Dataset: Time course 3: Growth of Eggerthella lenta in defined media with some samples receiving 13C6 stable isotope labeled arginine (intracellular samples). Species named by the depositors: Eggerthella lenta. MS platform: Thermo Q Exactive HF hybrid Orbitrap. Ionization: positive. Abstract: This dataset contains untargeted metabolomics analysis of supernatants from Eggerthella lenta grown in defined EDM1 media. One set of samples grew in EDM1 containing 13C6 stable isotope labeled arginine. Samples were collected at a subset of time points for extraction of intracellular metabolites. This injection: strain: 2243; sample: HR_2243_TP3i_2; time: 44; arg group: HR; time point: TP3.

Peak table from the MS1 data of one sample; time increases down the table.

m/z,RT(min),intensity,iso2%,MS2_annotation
402.358,2.40,9.0e5,-,
304.285,2.46,4.0e6,2,C17H38NO3+
113.964,2.46,3.0e6,-,
130.159,2.47,9.1e6,-,
118.065,2.49,3.9e6,-,
158.027,2.50,6.1e6,-,
288.290,2.63,7.5e5,-,
141.959,2.64,2.4e7,-,
61.040,2.66,1.4e6,-,
61.040,2.72,1.7e6,-,
141.959,2.73,2.5e7,-,
146.981,2.73,5.0e6,-,
113.964,2.73,2.9e6,-,
72.081,2.73,8.8e5,-,
244.264,2.74,2.1e6,-,
158.027,2.75,5.8e6,-,
103.956,2.81,1.2e6,-,
100.076,2.82,2.8e6,-,
141.959,2.91,2.3e7,-,
158.027,2.91,6.0e6,-,
72.081,2.91,9.0e5,-,
116.071,2.91,8.1e5,-,
118.086,2.91,1.4e6,-,
329.317,2.91,1.2e6,-,
97.969,2.92,5.4e6,-,
118.065,2.92,4.0e6,-,
138.092,3.03,3.3e6,-,C8H12NO+
100.076,3.04,2.8e6,-,
98.512,3.04,8.7e5,-,
301.285,3.17,4.0e6,2,
98.512,3.17,8.0e5,-,
72.081,3.18,8.1e5,-,
138.092,3.23,2.1e7,-,C8H12NO+
158.027,3.23,5.9e6,-,
113.964,3.24,2.7e6,-,
98.512,3.26,7.9e5,-,
98.512,3.30,8.2e5,-,
113.964,3.33,2.5e6,-,
158.027,3.35,6.0e6,-,
102.128,3.37,1.5e6,-,C6H16N+
102.128,3.41,1.6e6,-,C6H16N+
72.081,3.41,8.5e5,-,
141.959,3.45,2.2e7,-,
113.964,3.45,2.5e6,-,
158.027,3.59,5.8e6,-,
141.959,3.61,2.2e7,-,
144.982,3.61,7.9e6,-,
113.964,3.64,2.5e6,-,
158.027,3.65,5.7e6,-,
141.959,3.68,2.0e7,-,
72.081,3.69,8.6e5,-,
141.959,3.73,2.2e7,-,
144.982,3.73,7.6e6,-,
158.027,3.73,5.8e6,-,
118.065,3.73,4.0e6,-,
116.071,3.73,7.6e5,-,
113.964,3.79,2.2e6,-,
118.123,3.81,8.8e6,-,C6H16NO+
214.080,3.86,9.4e5,-,
113.964,3.86,2.4e6,-,
118.065,3.87,4.1e6,4,
116.071,3.88,8.1e5,-,
113.964,3.91,2.4e6,-,
113.964,3.95,2.2e6,-,
141.959,4.01,1.9e7,-,
113.964,4.01,2.2e6,-,
113.964,4.04,2.4e6,-,
158.027,4.08,6.3e6,-,
158.027,4.15,5.8e6,-,
158.118,4.16,2.1e6,-,C8H16NO2+
141.959,4.19,2.1e7,-,
113.964,4.19,2.6e6,-,
239.176,4.20,1.0e6,-,C13H23N2O2+
141.959,4.22,2.2e7,-,
331.205,4.22,3.1e6,-,C16H31N2O3S+
216.906,4.22,1.1e6,-,
218.904,4.22,9.5e5,-,
130.086,4.29,1.0e6,-,C6H12NO2+
69.045,4.30,1.0e6,-,
158.027,4.32,6.1e6,-,
144.982,4.33,5.8e6,-,
118.065,4.33,4.3e6,-,
113.964,4.33,3.2e6,-,
98.512,4.33,8.5e5,-,
141.959,4.39,2.9e7,-,
97.969,4.39,6.4e6,-,
113.964,4.41,3.4e6,-,
100.076,4.48,2.7e6,-,
141.959,4.50,3.3e7,-,
144.982,4.50,6.0e6,-,
113.964,4.50,3.6e6,-,
97.969,4.51,7.0e6,-,
158.027,4.51,5.9e6,-,
118.065,4.51,4.0e6,-,
72.937,4.51,8.1e5,-,
144.982,4.56,5.7e6,-,
118.065,4.58,4.0e6,-,
141.959,4.64,3.4e7,-,
97.969,4.67,6.9e6,-,
118.123,4.74,7.1e6,-,
158.027,4.74,6.8e6,-,
141.959,4.74,3.2e7,-,
287.889,4.74,4.5e6,9,
98.512,4.74,1.1e6,-,
97.969,4.75,6.8e6,-,
328.916,4.75,2.1e6,13,
114.066,4.77,7.7e5,-,
124.087,4.85,9.0e5,-,C6H10N3+
116.071,4.86,9.5e5,-,C5H9NO2 [M+H]+
268.104,4.86,7.8e5,-,
141.959,4.87,3.0e7,-,
100.076,4.87,2.6e6,-,
140.962,4.87,1.1e6,-,
98.512,4.89,1.7e6,-,
158.027,4.90,6.4e6,-,
144.982,4.92,4.9e6,-,
100.112,4.94,1.5e7,-,C6H14N+
141.959,4.97,2.8e7,-,
158.027,4.97,6.1e6,-,
144.982,4.97,5.0e6,-,
87.092,4.97,8.8e5,-,
98.512,4.98,2.0e6,-,
89.042,5.04,7.3e6,4,
158.027,5.04,6.7e6,-,
106.069,5.04,5.1e6,4,C4H12NS+
118.065,5.04,4.2e6,-,
100.076,5.05,2.6e6,-,
87.092,5.05,1.0e6,-,
110.020,5.05,8.5e5,-,
98.512,5.06,2.0e6,-,
104.107,5.11,2.9e6,-,
98.512,5.12,2.0e6,-,
146.118,5.14,2.4e6,-,
302.197,5.18,1.2e6,-,
118.065,5.20,4.2e6,-,
141.959,5.21,2.2e7,-,
144.982,5.21,4.1e6,-,
113.964,5.21,2.7e6,-,
98.512,5.21,1.9e6,-,
85.076,5.21,1.0e6,-,
124.087,5.21,9.6e5,-,C6H10N3+
72.081,5.21,9.6e5,-,
158.154,5.23,1.2e6,-,
141.959,5.27,1.9e7,-,
113.964,5.27,2.4e6,-,
132.102,5.31,3.1e6,-,C6H14NO2+
72.081,5.31,9.1e5,-,
98.512,5.32,1.6e6,-,
141.959,5.35,1.8e7,-,
100.076,5.35,2.6e6,-,
87.092,5.35,1.2e6,-,C4H11N2+
60.045,5.35,8.8e5,-,
158.027,5.36,6.9e6,-,
118.065,5.36,4.3e6,-,
113.964,5.36,2.2e6,-,
124.087,5.36,1.0e6,-,C6H10N3+
202.180,5.40,3.7e6,-,4-Hydroxy-1-(2-hydroxyethyl)-2;2;6;6-tetramethylpiperidine; C11H23NO2 [M+H]+
98.512,5.40,1.4e6,-,
141.959,5.43,1.6e7,-,
113.964,5.47,1.9e6,-,
132.102,5.48,3.4e6,-,C6H14NO2+
100.076,5.48,2.2e6,-,
116.071,5.48,1.2e6,-,
228.105,5.50,1.2e6,4,C11H18NO2S+
141.959,5.58,1.2e7,-,
118.065,5.59,4.2e6,-,
90.092,5.59,8.1e5,-,C4H12NO+
88.076,5.62,2.3e6,-,
98.512,5.65,8.6e5,-,
88.076,5.66,2.2e6,-,
199.181,5.66,1.1e6,-,
87.092,5.66,1.1e6,-,C4H11N2+
135.114,5.67,1.4e7,-,
158.027,5.67,6.8e6,-,
117.104,5.67,1.6e6,-,
98.512,5.67,8.7e5,-,
74.079,5.68,1.4e6,-,
185.165,5.69,2.1e6,-,C10H21N2O+
87.092,5.69,1.1e6,-,
222.116,5.76,2.6e6,4,C9H20NO3S+
158.027,5.77,6.4e6,-,
116.071,5.79,1.1e6,-,
158.027,5.80,6.3e6,-,
87.092,5.82,1.1e6,-,C4H11N2+
275.143,5.86,1.3e6,5,C12H23N2O3S+
141.959,5.89,7.4e6,-,
87.092,5.89,1.1e6,-,C4H11N2+
116.071,5.92,1.0e6,-,
87.092,5.95,1.3e6,-,C4H11N2+
141.959,5.98,6.5e6,-,
118.065,5.98,4.2e6,-,
158.027,6.00,6.6e6,-,
87.092,6.00,1.3e6,-,C4H11N2+
72.081,6.03,8.0e5,-,
97.969,6.04,1.1e6,-,
116.071,6.04,1.0e6,-,
97.969,6.09,1.1e6,-,
118.065,6.12,4.1e6,-,
243.183,6.17,1.6e6,-,
87.092,6.17,1.3e6,-,C4H11N2+
